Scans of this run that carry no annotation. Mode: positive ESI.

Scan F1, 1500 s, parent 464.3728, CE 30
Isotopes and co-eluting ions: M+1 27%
```text
59.0056	232
78.9655	211
94.0930	210
166.1214	238
179.1031	220
214.8682	999
240.0721	210
342.9145	213
362.2959	215
375.9156	189
```

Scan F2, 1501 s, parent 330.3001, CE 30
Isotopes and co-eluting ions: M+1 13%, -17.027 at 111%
```text
62.0951	558
87.0686	245
87.9019	260
90.9770	383
91.0544	384
92.9801	322
104.1288	334
109.8907	340
198.1448	319
225.7622	283
279.2306	300
302.7959	999
```

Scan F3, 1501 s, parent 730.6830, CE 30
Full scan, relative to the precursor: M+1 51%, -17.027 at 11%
```text
74.0972	113
124.0405	106
138.8297	97
178.2308	135
191.8425	100
196.1802	94
205.1297	110
302.7991	225
324.7837	110
349.2263	95
379.0396	134
384.3248	662
386.3411	999
401.3541	129
403.3671	106
430.7378	135
623.9082	118
653.8568	116
701.3340	132
727.5360	107
```

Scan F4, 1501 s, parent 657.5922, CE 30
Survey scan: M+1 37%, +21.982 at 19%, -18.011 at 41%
```text
107.9060	223
159.9397	233
188.1747	246
213.8940	854
298.0560	233
358.3107	999
384.3270	280
467.9049	228
520.4908	290
623.1129	252
```

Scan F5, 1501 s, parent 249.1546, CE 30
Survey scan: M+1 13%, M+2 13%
```text
62.0549	143
86.9931	210
98.8668	116
105.0036	391
129.0401	115
143.9481	121
147.0502	999
159.9384	128
165.0607	481
189.0969	271
```

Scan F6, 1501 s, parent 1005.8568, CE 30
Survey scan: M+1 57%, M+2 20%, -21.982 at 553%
```text
143.1009	147
159.9198	153
161.0747	135
188.9572	148
244.7677	157
302.7940	271
367.1955	150
389.3470	154
705.5865	483
1005.8508	999
```

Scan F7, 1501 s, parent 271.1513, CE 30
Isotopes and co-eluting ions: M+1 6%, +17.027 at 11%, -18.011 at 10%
```text
65.0145	59
210.9259	567
215.9727	66
229.1048	126
271.1512	999
```

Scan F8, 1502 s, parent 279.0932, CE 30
```text
62.0374	52
112.0563	40
116.1003	45
149.0233	327
211.8125	316
279.0928	999
```

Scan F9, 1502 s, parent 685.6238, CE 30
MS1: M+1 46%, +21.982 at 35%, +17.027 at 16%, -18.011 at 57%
```text
51.9487	91
105.0700	317
258.7184	102
302.7830	340
302.8041	195
368.1116	92
384.3252	659
386.3410	999
401.3545	107
```

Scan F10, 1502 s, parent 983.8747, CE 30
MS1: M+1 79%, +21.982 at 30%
```text
107.8465	68
157.0345	67
172.0758	75
302.7856	255
355.2990	91
384.3253	999
401.3526	226
579.0270	77
701.8039	118
818.2122	92
```

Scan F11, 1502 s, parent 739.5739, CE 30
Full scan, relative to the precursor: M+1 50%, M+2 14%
```text
61.9850	306
67.9652	324
90.9341	339
93.8790	255
94.9387	275
98.8868	283
214.9870	345
214.9980	999
224.7550	280
279.9878	269
302.7895	398
365.8857	336
480.7169	277
550.5955	284
594.3596	265
722.1322	334
724.1056	304
733.7287	313
739.5795	422
```

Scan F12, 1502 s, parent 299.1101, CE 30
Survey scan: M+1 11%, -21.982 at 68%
```text
52.4602	262
66.5387	240
72.5130	337
83.1797	256
93.8071	281
100.6805	267
108.7369	324
214.6064	999
299.1093	404
```

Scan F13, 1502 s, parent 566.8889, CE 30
```text
51.0492	222
55.0685	269
62.0077	283
140.9983	237
158.9635	673
191.8810	207
213.2003	446
213.2127	956
221.9418	277
226.9508	999
420.9478	235
444.2350	247
```

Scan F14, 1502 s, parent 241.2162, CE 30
```text
81.0705	315
86.8891	322
94.9334	285
95.0858	526
109.1012	648
110.0913	302
121.1011	351
129.9755	286
136.1823	311
177.0087	569
208.2359	315
241.2161	999
```

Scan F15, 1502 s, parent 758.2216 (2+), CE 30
```text
163.7347	241
177.2912	241
184.0727	808
214.3646	999
299.0605	576
351.5912	288
359.0280	461
384.3215	274
530.5793	247
586.5110	282
595.1859	265
632.8911	315
676.1677	312
902.3015	268
919.1190	314
1006.2041	305
1175.6968	359
1182.2909	330
```

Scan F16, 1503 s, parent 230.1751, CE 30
```text
52.0235	26
86.9931	158
99.0445	30
105.0035	407
110.0089	74
123.0137	138
128.0192	513
129.0394	67
146.0296	109
147.0499	999
151.0348	44
153.0905	31
165.0605	420
170.0662	255
170.1170	66
177.1269	35
189.0968	260
195.1373	88
203.1961	29
207.1074	89
219.2696	28
```

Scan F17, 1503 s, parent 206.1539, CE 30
```text
130.0654	71
132.1678	74
160.0967	110
206.1536	999
```

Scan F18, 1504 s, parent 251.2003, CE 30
```text
50.0684	275
59.0498	999
62.0196	352
149.0468	304
167.0562	378
230.0400	296
234.9420	279
```

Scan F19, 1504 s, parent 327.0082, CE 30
```text
61.9902	314
89.0602	253
93.0744	300
95.0377	278
98.9843	999
100.9555	276
108.1225	266
215.9029	288
```

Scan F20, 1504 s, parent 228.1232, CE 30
```text
64.0736	101
84.9600	140
105.0337	115
115.1252	87
145.0343	111
149.0595	999
187.0812	106
198.2290	89
```

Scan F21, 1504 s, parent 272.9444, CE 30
```text
50.9177	490
69.9986	480
88.8650	492
90.9770	999
103.9224	441
144.1892	565
164.1357	563
181.9114	498
196.2172	456
202.9534	592
207.9204	488
255.1735	761
```

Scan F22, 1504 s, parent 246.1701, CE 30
```text
84.9601	999
90.9770	45
102.9704	137
125.9862	387
143.9966	259
145.0170	169
153.0457	32
159.9943	39
163.0275	503
169.0856	86
181.0380	98
186.0432	128
205.0742	84
211.0959	39
214.2631	136
```

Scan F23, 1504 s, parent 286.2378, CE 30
```text
92.8782	838
103.0084	999
107.9682	880
212.2633	958
252.9196	909
```

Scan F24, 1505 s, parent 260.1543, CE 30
```text
86.1028	854
89.9783	769
111.0350	744
111.8687	713
119.0783	742
135.0329	999
135.8898	761
143.8352	809
190.0298	907
196.8012	796
201.0760	798
```

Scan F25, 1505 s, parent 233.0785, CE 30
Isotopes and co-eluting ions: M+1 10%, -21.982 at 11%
```text
71.9524	60
102.0718	56
124.9053	56
151.0750	75
228.9478	60
233.0780	999
```

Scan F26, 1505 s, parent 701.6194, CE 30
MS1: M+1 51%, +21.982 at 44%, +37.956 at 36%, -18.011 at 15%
```text
76.0049	299
98.0852	315
113.8545	304
152.8827	379
188.1327	269
214.8595	816
233.7790	300
285.0270	319
302.7955	420
319.2566	286
368.3057	306
384.3253	999
413.2832	284
```

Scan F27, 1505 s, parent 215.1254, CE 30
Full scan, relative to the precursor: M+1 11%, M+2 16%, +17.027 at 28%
```text
61.9986	55
77.0185	39
109.1013	43
111.8738	43
132.0138	61
137.0598	57
155.0702	73
155.1066	50
169.0858	56
198.0106	40
215.1252	999
```

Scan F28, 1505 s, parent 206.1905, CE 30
```text
61.9927	111
73.0289	131
105.9882	82
160.0963	106
184.2076	103
188.1064	88
202.1411	91
206.1898	999
```

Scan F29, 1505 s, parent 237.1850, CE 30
```text
60.9924	336
98.9022	263
203.2548	258
214.8973	999
221.1738	293
237.1843	363
```

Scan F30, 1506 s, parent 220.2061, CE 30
```text
90.8650	80
116.1344	74
155.0237	73
202.0052	79
211.8514	129
211.8612	627
220.2056	999
```

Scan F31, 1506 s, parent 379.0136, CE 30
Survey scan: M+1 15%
```text
79.1005	332
204.1977	317
215.1643	999
225.9980	380
236.8779	567
240.8954	315
295.9264	488
296.9352	367
```

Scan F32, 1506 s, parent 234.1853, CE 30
```text
53.0290	81
72.9931	79
73.0289	383
99.1079	79
134.9361	80
154.0574	89
158.1572	99
173.0804	91
188.0916	351
199.0970	94
217.1063	405
234.1848	999
```

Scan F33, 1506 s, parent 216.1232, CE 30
```text
58.9479	235
62.0221	253
101.0188	225
116.0357	228
163.1112	249
165.0340	207
181.1219	999
193.0218	283
199.0962	408
199.1322	265
```

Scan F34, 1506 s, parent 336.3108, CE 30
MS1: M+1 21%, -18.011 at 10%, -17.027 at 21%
```text
61.9845	501
73.9479	514
89.0600	999
140.9853	509
151.0963	801
302.7894	756
307.1792	468
324.3508	485
```

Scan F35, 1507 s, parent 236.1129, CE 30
```text
62.0327	201
159.0649	288
162.0905	160
178.0066	187
189.8612	151
211.9381	311
211.9506	999
```

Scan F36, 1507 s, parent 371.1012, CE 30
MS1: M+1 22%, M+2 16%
```text
52.0012	739
79.9424	775
91.0578	999
127.8990	696
129.0543	690
187.9083	759
285.0085	865
359.9243	691
```

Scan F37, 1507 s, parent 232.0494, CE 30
```text
58.9229	329
77.8839	320
100.1123	469
102.1073	292
104.0457	482
107.0010	515
117.0771	291
130.0166	721
143.9963	296
148.0353	333
149.0478	999
163.0277	431
167.0578	362
172.0638	346
173.0809	475
```

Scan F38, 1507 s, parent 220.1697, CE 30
```text
65.0983	100
112.9985	79
141.9543	85
188.1164	108
215.0258	349
220.1694	999
```

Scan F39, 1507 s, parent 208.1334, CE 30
```text
84.9601	999
100.9523	40
102.9704	204
125.9862	451
143.9966	419
145.0168	109
162.0071	74
163.0273	76
181.8445	35
186.0434	135
190.1224	67
208.1327	288
```

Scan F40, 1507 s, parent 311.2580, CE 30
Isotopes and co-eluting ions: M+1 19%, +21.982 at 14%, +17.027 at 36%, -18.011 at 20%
```text
61.9907	893
77.0924	874
107.0900	838
144.0755	887
215.8700	999
309.0956	883
```

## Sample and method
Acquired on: Thermo Q Exactive HF-X Orbitrap
Method: data-dependent MS2, positive mode
Run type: pooled QC
Sample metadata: material: Hep3B Cells; chromatography: Reversed phase; Thermo Accucore C30 (150 x 2.1mm,2.6um)
Title: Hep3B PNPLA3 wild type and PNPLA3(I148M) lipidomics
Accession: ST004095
